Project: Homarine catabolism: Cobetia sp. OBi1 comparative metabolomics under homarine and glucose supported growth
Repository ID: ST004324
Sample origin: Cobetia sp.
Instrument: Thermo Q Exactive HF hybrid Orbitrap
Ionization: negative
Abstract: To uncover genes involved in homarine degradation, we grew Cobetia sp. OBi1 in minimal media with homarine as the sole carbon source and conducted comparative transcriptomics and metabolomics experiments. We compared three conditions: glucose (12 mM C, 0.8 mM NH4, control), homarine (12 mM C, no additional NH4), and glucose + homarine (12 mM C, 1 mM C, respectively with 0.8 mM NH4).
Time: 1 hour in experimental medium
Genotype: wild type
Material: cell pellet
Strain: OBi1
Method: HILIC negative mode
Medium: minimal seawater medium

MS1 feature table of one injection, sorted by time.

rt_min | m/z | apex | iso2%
7.24 | 134.972 | 4.1e4 | -
7.24 | 240.997 | 4.0e4 | -
7.26 | 164.035 | 7.2e4 | -
7.26 | 233.924 | 6.0e4 | -
7.26 | 311.902 | 5.4e4 | -
7.26 | 195.905 | 4.9e4 | -
7.26 | 61.027 | 4.2e4 | -
7.26 | 126.019 | 2.9e4 | -
7.26 | 195.939 | 2.7e4 | -
7.28 | 61.002 | 1.2e5 | -
7.28 | 212.016 | 6.1e4 | -
7.29 | 116.933 | 1.6e5 | -
7.29 | 113.023 | 1.2e5 | -
7.29 | 178.996 | 7.5e4 | -
7.29 | 123.019 | 3.5e4 | -
7.29 | 165.040 | 3.2e4 | -
7.29 | 234.932 | 3.1e4 | -
7.29 | 171.102 | 3.0e4 | -
7.31 | 76.987 | 1.0e5 | -
7.31 | 134.071 | 4.7e4 | -
7.31 | 110.043 | 3.6e4 | -
7.32 | 168.049 | 8.7e4 | -
7.32 | 195.051 | 3.0e4 | -
7.34 | 142.050 | 2.9e4 | -
7.34 | 187.072 | 2.8e4 | -
7.37 | 144.975 | 8.2e4 | -
7.39 | 410.837 | 5.9e4 | -
7.42 | 102.055 | 1.8e5 | -
7.42 | 184.085 | 1.6e5 | -
7.42 | 122.084 | 6.9e4 | -
7.42 | 408.839 | 4.6e4 | -
7.43 | 61.027 | 5.6e4 | -
7.48 | 228.971 | 1.2e5 | -
7.50 | 203.082 | 1.5e5 | -
7.50 | 230.970 | 1.1e5 | -
7.50 | 206.101 | 5.3e4 | -
7.50 | 93.000 | 3.4e4 | -
7.50 | 261.984 | 3.3e4 | -
7.50 | 340.847 | 3.0e4 | -
7.50 | 152.034 | 2.9e4 | -
7.51 | 145.051 | 2.5e5 | -
7.51 | 120.056 | 1.9e5 | -
7.51 | 136.051 | 1.2e5 | -
7.51 | 131.035 | 1.1e5 | -
7.51 | 65.997 | 8.7e4 | -
7.51 | 137.035 | 8.5e4 | -
7.51 | 146.071 | 4.9e4 | -
7.51 | 61.009 | 4.6e4 | -
7.51 | 61.005 | 3.8e4 | -
7.51 | 374.028 | 3.6e4 | -
7.51 | 116.024 | 3.6e4 | -
7.51 | 226.761 | 3.6e4 | -
7.51 | 256.886 | 3.5e4 | -
7.51 | 123.019 | 3.3e4 | -
7.51 | 372.030 | 2.9e4 | -
7.51 | 259.986 | 2.7e4 | -
7.53 | 94.962 | 4.4e4 | -
7.56 | 61.115 | 1.4e5 | -
7.58 | 115.014 | 3.7e4 | -
7.59 | 120.908 | 2.9e4 | -
7.63 | 107.024 | 9.2e4 | -
7.63 | 185.021 | 6.8e4 | -
7.63 | 173.083 | 4.5e4 | -
7.63 | 394.817 | 4.2e4 | -
7.63 | 356.858 | 2.9e4 | -
7.64 | 266.090 | 1.8e5 | -
7.64 | 224.763 | 1.7e5 | -
7.64 | 354.878 | 1.2e5 | -
7.64 | 203.903 | 4.9e4 | -
7.66 | 93.019 | 1.1e5 | -
7.66 | 78.905 | 4.8e4 | -
7.68 | 141.000 | 2.1e5 | -
7.68 | 68.024 | 8.7e4 | -
7.68 | 61.003 | 8.3e4 | -
7.68 | 233.932 | 7.4e4 | -
7.68 | 96.056 | 7.0e4 | -
7.68 | 157.011 | 6.3e4 | -
7.68 | 80.902 | 5.9e4 | -
7.68 | 157.007 | 4.7e4 | -
7.68 | 358.856 | 3.1e4 | -
7.69 | 92.024 | 2.4e5 | -
7.69 | 130.040 | 1.6e5 | -
7.69 | 148.051 | 1.5e5 | -
7.69 | 131.035 | 1.5e5 | -
7.69 | 123.055 | 1.5e5 | -
7.69 | 121.051 | 1.5e5 | -
7.69 | 147.067 | 1.2e5 | -
7.69 | 162.840 | 1.1e5 | -
7.69 | 220.766 | 1.1e5 | -
7.69 | 122.035 | 9.7e4 | -
7.69 | 205.900 | 9.5e4 | -
7.69 | 82.960 | 7.9e4 | -
7.69 | 61.036 | 7.0e4 | -
7.69 | 135.030 | 6.4e4 | -
7.69 | 94.962 | 4.8e4 | -
7.69 | 96.911 | 4.7e4 | -
7.71 | 61.027 | 7.1e4 | -
7.71 | 198.799 | 4.8e4 | -
7.71 | 118.910 | 4.0e4 | -
7.73 | 143.920 | 4.9e4 | -
